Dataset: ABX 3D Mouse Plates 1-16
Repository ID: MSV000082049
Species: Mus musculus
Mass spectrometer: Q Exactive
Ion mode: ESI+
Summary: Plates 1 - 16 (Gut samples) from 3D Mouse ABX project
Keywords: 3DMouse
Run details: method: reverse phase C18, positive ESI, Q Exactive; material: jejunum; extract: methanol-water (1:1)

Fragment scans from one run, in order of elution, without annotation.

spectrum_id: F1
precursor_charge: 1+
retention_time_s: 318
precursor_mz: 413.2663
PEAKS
81.070 Th, 90
93.070 Th, 64
95.086 Th, 101
105.070 Th, 45
107.085 Th, 66
109.101 Th, 76
119.086 Th, 55
121.101 Th, 96
147.117 Th, 84
149.133 Th, 67
159.117 Th, 40
161.134 Th, 55
199.149 Th, 44
213.166 Th, 39
237.851 Th, 45
255.210 Th, 38
413.263 Th, 999
$$$$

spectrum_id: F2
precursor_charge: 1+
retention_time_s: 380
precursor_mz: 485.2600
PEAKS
83.086 Th, 79
146.982 Th, 783
297.351 Th, 83
339.290 Th, 148
485.265 Th, 999
$$$$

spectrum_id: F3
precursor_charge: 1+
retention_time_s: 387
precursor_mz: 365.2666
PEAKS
101.957 Th, 35
152.973 Th, 36
365.267 Th, 999
$$$$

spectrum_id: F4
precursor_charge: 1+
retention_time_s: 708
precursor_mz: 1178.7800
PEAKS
90.977 Th, 415
158.964 Th, 424
226.952 Th, 999
362.926 Th, 165
430.915 Th, 91
$$$$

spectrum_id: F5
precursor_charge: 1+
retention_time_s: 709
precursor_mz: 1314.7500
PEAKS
90.977 Th, 443
119.886 Th, 72
158.965 Th, 392
226.952 Th, 999
231.281 Th, 56
381.081 Th, 57
381.838 Th, 81
1139.920 Th, 76
$$$$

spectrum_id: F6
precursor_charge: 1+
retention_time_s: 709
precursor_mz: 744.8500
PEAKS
64.978 Th, 480
90.977 Th, 54
136.178 Th, 46
158.964 Th, 64
200.952 Th, 999
226.952 Th, 52
336.928 Th, 257
424.756 Th, 47
456.407 Th, 49
542.689 Th, 51
$$$$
